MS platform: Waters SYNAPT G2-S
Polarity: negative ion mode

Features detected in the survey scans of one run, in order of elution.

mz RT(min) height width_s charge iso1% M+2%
375.872 0.37 5.9e2 20 - - -
244.887 0.43 2.2e2 16 - - -
571.867 0.76 5.8e2 25 - - -
127.051 0.85 1.5e3 24 - - -
115.003 0.85 1.5e3 13 - - -
119.035 0.85 1.1e3 17 - - -
115.040 0.85 9.2e2 20 - - -
492.093 0.91 1.2e3 12 - - -
339.086 0.91 1.2e3 17 - - -
284.987 0.91 8.5e2 17 - - -
312.961 0.99 1.4e3 12 - - -
151.887 0.99 1.1e3 16 - - -
168.889 0.99 9.7e2 12 - - -
199.940 1.04 1.5e3 20 - - -
151.025 1.04 1.4e3 16 - - -
213.000 1.04 1.1e3 16 - - -
347.941 1.04 1.1e3 15 - - -
280.985 1.04 1.0e3 20 - - -
228.938 1.04 9.5e2 20 - - -
152.894 1.04 8.6e2 25 - - -
289.933 1.04 8.4e2 20 - - -
155.951 1.04 6.6e2 16 - - -
275.898 1.04 4.9e2 16 - - -
160.060 1.10 1.4e3 20 - - -
292.955 1.10 1.4e3 20 - - -
248.966 1.10 1.1e3 16 - - -
116.035 1.10 9.7e2 24 - - -
270.948 1.10 8.4e2 12 - - -
270.958 1.10 6.3e2 16 - - -
284.085 1.10 5.2e2 28 - - -
206.996 1.10 4.4e2 15 - - -
245.090 1.10 4.0e2 20 - - -
141.019 1.18 1.6e3 16 - - -
359.093 1.18 1.5e3 25 - - -
458.975 1.18 6.1e2 28 - - -
327.080 1.18 3.5e2 21 - - -
290.083 1.18 3.1e2 21 - - -
296.926 1.24 1.1e3 13 - - -
280.929 1.24 6.2e2 16 - - -
266.976 1.24 6.2e2 20 - - -
463.007 1.24 3.8e2 28 - - -
294.061 1.24 3.3e2 21 - - -
212.000 1.24 2.7e2 48 - - -
154.061 1.32 1.6e3 16 - - -
234.000 1.32 1.5e3 20 - - -
245.112 1.32 1.2e3 16 - - -
323.033 1.32 1.0e3 23 - - -
229.118 1.32 6.4e2 25 - - -
254.916 1.32 5.2e2 32 - - -
174.076 1.32 5.1e2 36 - - -
260.880 1.32 4.3e2 28 - - -
172.990 1.32 3.9e2 28 - - -
330.083 1.32 2.6e2 21 - - -
169.011 1.32 2.5e2 28 - - -
365.043 1.38 1.4e3 23 - - -
289.053 1.38 1.4e3 20 - - -
123.009 1.38 1.3e3 25 - - -
254.923 1.38 6.4e2 12 - - -
172.060 1.38 5.3e2 28 - - -
146.024 1.38 4.2e2 28 - - -
369.037 1.38 3.9e2 28 - - -
186.929 1.45 1.0e3 40 - - -
280.990 1.45 9.3e2 15 - - -
392.054 1.45 7.8e2 15 - - -
273.094 1.45 6.1e2 16 - - -
152.071 1.45 4.6e2 15 - - -
203.001 1.45 4.1e2 28 - - -
250.036 1.45 4.0e2 20 - - -
251.012 1.45 3.4e2 25 - - -
103.040 1.51 1.5e3 20 - - -
135.030 1.51 9.9e2 20 - - -
239.901 1.51 3.7e2 23 - - -
243.047 1.51 2.5e2 16 - - -
311.034 1.57 1.4e3 20 - - -
265.030 1.57 1.4e3 12 - - -
293.072 1.57 7.9e2 20 - - -
145.930 1.57 7.7e2 40 - - -
112.986 1.57 4.7e2 28 - - -
184.060 1.57 4.5e2 16 - - -
101.941 1.57 3.7e2 23 - - -
315.000 1.57 3.6e2 20 - - -
379.020 1.57 3.6e2 20 - - -
235.922 1.57 3.3e2 32 - - -
381.007 1.65 1.2e3 25 - - -
174.955 1.65 1.0e3 36 - - -
383.115 1.65 5.6e2 15 - - -
309.050 1.65 3.2e2 23 - - -
248.958 1.65 2.8e2 25 - - -
164.071 1.71 1.1e3 40 - - -
111.045 1.79 1.6e3 28 - - -
202.070 1.79 1.2e3 20 - - -
154.049 1.79 1.2e3 12 - - -
220.063 1.79 7.4e2 25 - - -
152.034 1.84 1.3e3 35 - - -
175.061 1.84 1.2e3 13 - - -
419.021 1.92 1.5e3 17 - - -
529.219 1.92 1.5e3 17 - - -
159.065 1.92 1.5e3 15 - - -
288.050 1.92 1.4e3 15 - - -
333.077 1.92 1.3e3 20 - - -
217.070 1.92 1.3e3 24 - - -
234.989 1.92 1.0e3 33 - - -
431.113 1.92 1.0e3 24 - - -
290.031 1.98 1.4e3 29 - - -
169.050 1.98 1.3e3 37 - - -
417.096 1.98 1.3e3 24 - - -
313.052 1.98 9.4e2 29 - - -
185.044 2.04 1.3e3 24 - - -
441.096 2.04 1.3e3 46 - - -
103.004 2.04 1.2e3 29 - - -
157.014 2.04 1.1e3 32 - - -
445.128 2.04 8.5e2 20 - - -
410.104 2.04 8.2e2 44 - - -
387.087 2.12 1.5e3 29 - - -
455.111 2.12 1.4e3 32 - - -
143.071 2.12 1.3e3 20 - - -
201.076 2.12 1.3e3 24 - - -
241.069 2.12 1.2e3 41 - - -
351.066 2.12 1.2e3 25 - - -
363.124 2.12 9.9e2 20 - - -
370.108 2.12 7.8e2 41 - - -
485.120 2.18 1.4e3 17 - - -
161.023 2.18 1.3e3 20 - - -
441.131 2.18 1.3e3 50 - - -
457.127 2.18 1.2e3 41 - - -
479.109 2.18 1.2e3 46 - - -
421.068 2.18 7.8e2 41 - - -
203.091 2.27 1.5e3 32 - - -
467.110 2.27 1.4e3 46 - - -
213.075 2.27 1.3e3 58 - - -
257.100 2.27 1.0e3 41 - - -
287.147 2.32 1.5e3 37 - - -
153.092 2.32 1.2e3 34 - - -
281.098 2.32 7.1e2 29 - - -
341.029 2.41 1.3e3 45 - - -
303.050 2.41 1.0e3 24 - - -
457.162 2.41 9.4e2 24 - - -
493.124 2.41 6.3e2 73 - - -
495.139 2.41 6.3e2 29 - - -
313.034 2.47 1.4e3 32 - - -
209.080 2.47 1.4e3 49 - - -
175.039 2.47 1.2e3 53 - - -
345.058 2.47 9.7e2 20 - - -
261.041 2.53 1.6e3 37 - - -
225.075 2.53 1.6e3 62 - - -
221.043 2.53 1.3e3 32 - - -
235.059 2.53 8.9e2 60 - - -
449.101 2.61 1.5e3 37 - - -
253.069 2.61 1.5e3 37 - - -
455.148 2.61 1.3e3 25 - - -
429.204 2.61 1.0e3 29 - - -
467.147 2.61 7.0e2 53 - - -
523.136 2.61 5.9e2 29 - - -
225.111 2.66 8.5e2 20 - - -
505.123 2.66 8.2e2 20 - - -
223.095 2.66 7.8e2 17 - - -
415.154 2.75 1.5e3 41 - - -
245.137 2.75 1.5e3 20 - - -
429.169 2.75 1.4e3 25 - - -
122.037 2.75 7.6e2 37 - - -
487.170 2.75 6.0e2 42 - - -
157.013 2.75 4.9e2 37 - - -
183.101 2.80 1.6e3 33 - - -
308.113 2.80 1.5e3 25 - - -
297.004 2.88 1.3e3 28 - - -
265.069 2.88 8.2e2 37 - - -
494.157 3.00 4.2e2 32 - - -
343.044 3.08 1.6e3 17 - - -
335.130 3.08 1.5e3 20 - - -
159.102 3.08 1.1e3 25 - - -
231.122 3.08 9.6e2 32 - - -
357.058 3.08 6.8e2 20 - - -
241.105 3.14 1.6e3 17 - - -
205.048 3.14 1.1e3 12 - - -
221.079 3.14 9.4e2 50 - - -
227.127 3.14 9.3e2 45 - - -
334.127 3.14 9.0e2 45 - - -
315.176 3.14 5.8e2 25 - - -
431.089 3.14 5.3e2 32 - - -
549.153 3.14 4.3e2 45 - - -
181.086 3.14 3.7e2 28 - - -
315.050 3.22 1.0e3 25 - - -
491.144 3.22 8.6e2 28 - - -
461.135 3.22 8.4e2 25 - - -
339.049 3.22 7.7e2 21 - - -
513.149 3.22 5.5e2 28 - - -
307.077 3.22 4.0e2 37 - - -
433.103 3.22 3.3e2 41 - - -
273.167 3.22 3.0e2 33 - - -
415.095 3.28 1.5e3 24 - - -
405.115 3.28 1.2e3 20 - - -
217.085 3.28 6.2e2 24 - - -
277.068 3.28 4.1e2 40 - - -
424.123 3.28 2.9e2 25 - - -
271.025 3.36 9.1e2 32 - - -
249.074 3.36 8.7e2 60 - - -
507.138 3.36 8.1e2 28 - - -
215.127 3.36 6.1e2 44 - - -
471.139 3.36 5.2e2 20 - - -
479.144 3.36 5.1e2 73 - - -
415.152 3.36 4.1e2 45 - - -
285.129 3.42 1.6e3 20 - - -
431.145 3.42 1.2e3 20 - - -
185.117 3.42 1.2e3 28 - - -
162.021 3.42 1.1e3 15 - - -
521.189 3.42 1.0e3 15 - - -
151.075 3.42 7.1e2 80 - - -
189.053 3.42 6.8e2 17 - - -
419.127 3.42 5.1e2 28 - - -
455.148 3.42 4.1e2 65 - - -
303.083 3.47 1.5e3 32 - - -
253.104 3.47 1.4e3 28 - - -
217.047 3.47 9.7e2 60 - - -
265.067 3.47 5.8e2 20 - - -
461.193 3.47 5.3e2 25 - - -
437.137 3.47 4.1e2 45 - - -
455.141 3.47 4.1e2 35 - - -
307.112 3.47 3.2e2 32 - - -
195.101 3.47 3.1e2 24 - - -
269.136 3.55 1.5e3 28 - - -
403.096 3.55 8.6e2 43 - - -
163.075 3.55 7.8e2 28 - - -
425.101 3.55 6.4e2 45 - - -
425.174 3.55 4.6e2 28 - - -
131.036 3.61 1.4e3 28 - - -
245.138 3.61 1.3e3 12 - - -
401.079 3.61 1.1e3 28 - - -
515.147 3.61 9.8e2 25 - - -
427.188 3.61 8.0e2 16 - - -
136.077 3.61 6.0e2 23 - - -
459.177 3.61 3.2e2 48 - - -
455.182 3.69 1.2e3 37 - - -
513.159 3.69 6.7e2 32 - - -
446.176 3.69 5.9e2 32 - - -
233.079 3.69 5.2e2 76 - - -
229.085 3.69 4.1e2 32 - - -
203.070 3.75 1.6e3 25 - - -
301.034 3.75 1.5e3 37 - - -
389.079 3.75 1.5e3 25 - - -
197.117 3.75 1.2e3 49 - - -
205.086 3.75 4.1e2 37 - - -
223.095 3.75 3.2e2 20 - - -
467.110 3.83 9.3e2 20 - - -
291.083 3.83 8.6e2 45 - - -
297.130 3.83 4.9e2 33 - - -
449.136 3.83 3.6e2 20 - - -
491.106 3.83 2.8e2 28 - - -
159.102 3.89 1.6e3 12 - - -
419.090 3.89 1.2e3 25 - - -
235.096 3.89 8.4e2 20 - - -
441.169 3.89 7.1e2 41 - - -
617.091 3.89 5.9e2 36 - - -
339.862 3.89 4.0e2 85 - - -
249.113 3.89 2.9e2 32 - - -
547.138 3.89 2.7e2 23 - - -
289.161 3.94 1.4e3 17 - - -
359.129 3.94 1.2e3 23 - - -
499.206 3.94 6.0e2 23 - - -
547.095 3.94 3.6e2 28 - - -
482.123 4.02 6.4e2 25 - - -
261.004 4.02 4.6e2 32 - - -
417.167 4.02 2.7e2 28 - - -
205.049 4.08 1.6e3 32 - - -
373.144 4.08 1.5e3 20 - - -
217.142 4.08 1.3e3 16 - - -
443.089 4.08 8.7e2 20 - - -
149.906 4.08 4.7e2 32 - - -
207.929 4.08 4.3e2 124 - - -
528.106 4.16 1.4e3 16 - - -
287.146 4.16 9.6e2 28 - - -
322.127 4.16 7.3e2 32 - - -
100.933 4.16 2.4e2 20 - - -
469.160 4.22 1.3e3 25 - - -
445.199 4.22 1.3e3 16 - - -
203.033 4.22 7.8e2 12 - - -
315.137 4.22 5.9e2 40 - - -
397.850 4.22 5.0e2 32 - - -
217.085 4.22 3.6e2 49 - - -
102.957 4.22 3.3e2 48 - - -
390.142 4.22 2.3e2 28 - - -
607.223 4.22 2.3e2 25 - - -
343.134 4.30 1.4e3 20 - - -
435.121 4.30 1.0e3 40 - - -
353.027 4.30 1.0e3 40 - - -
239.090 4.30 9.0e2 25 - - -
213.111 4.30 6.9e2 40 - - -
267.120 4.30 6.8e2 28 - - -
359.074 4.30 6.6e2 41 - - -
387.122 4.30 4.3e2 20 - - -
439.152 4.30 3.5e2 25 - - -
511.129 4.30 3.1e2 36 - - -
217.047 4.36 1.4e3 16 - - -
431.184 4.36 1.2e3 76 1 22 -
443.146 4.36 1.0e3 33 - - -
186.928 4.36 5.1e2 117 - - -
341.118 4.36 4.7e2 28 - - -
313.160 4.36 4.3e2 85 - - -
429.202 4.36 3.2e2 40 - - -
465.125 4.36 3.2e2 40 - - -
153.091 4.41 1.3e3 15 - - -
453.129 4.41 9.6e2 33 - - -
407.128 4.41 9.3e2 15 - - -
441.130 4.41 7.2e2 93 - - -
475.112 4.41 6.9e2 72 - - -
175.074 4.41 3.8e2 36 - - -
473.194 4.41 2.7e2 64 - - -
225.111 4.49 9.4e2 33 - - -
364.043 4.49 8.8e2 12 - - -
477.166 4.49 8.0e2 12 - - -
199.132 4.49 4.8e2 20 - - -
447.200 4.49 4.0e2 28 - - -
150.914 4.49 2.5e2 117 - - -
429.128 4.55 1.5e3 13 - - -
325.034 4.55 1.4e3 36 - - -
329.099 4.55 9.6e2 36 - - -
453.166 4.55 8.2e2 21 - - -
277.161 4.63 1.3e3 32 - - -
513.181 4.63 5.2e2 28 - - -
317.096 4.63 3.2e2 40 - - -
385.161 4.69 1.4e3 12 - - -
425.172 4.69 1.3e3 16 - - -
193.049 4.69 9.4e2 21 - - -
455.147 4.69 5.4e2 56 - - -
299.017 4.69 3.2e2 16 - - -
101.941 4.77 1.1e3 186 - - -
429.155 4.77 8.2e2 23 - - -
273.166 4.77 7.7e2 15 - - -
293.099 4.77 4.6e2 32 - - -
371.892 4.77 3.4e2 20 - - -
377.173 4.77 3.2e2 28 - - -
454.169 4.77 2.2e2 45 - - -
313.033 4.83 1.1e3 12 - - -
433.104 4.83 4.4e2 61 - - -
417.182 4.83 4.4e2 28 - - -
519.133 4.83 4.4e2 25 - - -
325.088 4.83 3.6e2 36 - - -
102.971 4.83 2.1e2 48 - - -
393.232 4.88 1.4e3 12 - - -
151.923 4.88 9.3e2 124 - - -
289.063 4.88 6.9e2 23 - - -
114.989 4.88 2.0e2 61 - - -
254.924 4.96 3.4e2 89 - - -
352.848 4.96 2.6e2 71 - - -
381.113 5.02 1.5e3 25 - - -
399.124 5.02 1.2e3 12 - - -
137.096 5.02 8.4e2 36 - - -
243.877 5.02 7.7e2 100 - - -
384.929 5.02 4.8e2 76 - - -
247.094 5.02 3.6e2 40 - - -
149.907 5.02 3.0e2 68 - - -
130.966 5.10 1.6e3 186 - - -
389.137 5.10 1.4e3 20 - - -
411.120 5.10 1.2e3 21 - - -
427.182 5.10 9.9e2 21 - - -
347.202 5.10 8.8e2 25 - - -
447.183 5.10 6.7e2 16 - - -
162.892 5.10 3.9e2 43 - - -
268.865 5.10 2.8e2 25 - - -
297.895 5.10 2.3e2 56 - - -
158.977 5.10 2.3e2 35 - - -
333.089 5.16 1.3e3 20 - - -
149.060 5.16 7.4e2 23 - - -
501.183 5.16 6.9e2 21 - - -
429.130 5.16 5.3e2 36 - - -
388.165 5.16 3.3e2 31 - - -
477.225 5.16 2.8e2 15 - - -
262.107 5.16 2.4e2 28 - - -
415.187 5.16 2.4e2 31 - - -
387.197 5.24 1.1e3 12 - - -
497.228 5.24 8.4e2 15 - - -
310.926 5.24 5.2e2 73 - - -
274.882 5.24 3.5e2 44 - - -
254.914 5.24 3.3e2 53 - - -
160.892 5.24 1.6e2 36 - - -
289.161 5.24 1.5e2 40 - - -
316.943 5.29 9.9e2 76 - - -
341.029 5.29 8.1e2 15 - - -
425.137 5.29 7.8e2 15 - - -
397.853 5.29 4.6e2 84 - - -
378.912 5.29 4.6e2 64 - - -
365.880 5.29 3.7e2 36 - - -
407.843 5.29 3.5e2 112 - - -
164.926 5.29 2.8e2 149 - - -
212.002 5.29 2.4e2 41 - - -
443.186 5.35 1.5e3 20 - - -
523.207 5.35 9.6e2 44 - - -
146.960 5.35 8.8e2 93 - - -
503.146 5.35 3.8e2 16 - - -
271.872 5.35 3.7e2 56 - - -
161.924 5.35 3.0e2 56 - - -
342.868 5.35 2.1e2 40 - - -
195.912 5.43 1.1e3 96 - - -
285.040 5.43 1.0e3 28 - - -
289.881 5.43 9.1e2 129 - - -
427.151 5.43 8.9e2 20 - - -
481.236 5.43 5.8e2 16 - - -
317.878 5.43 4.5e2 28 - - -
497.195 5.43 4.0e2 51 - - -
273.040 5.43 3.5e2 20 - - -
439.882 5.43 2.3e2 40 - - -
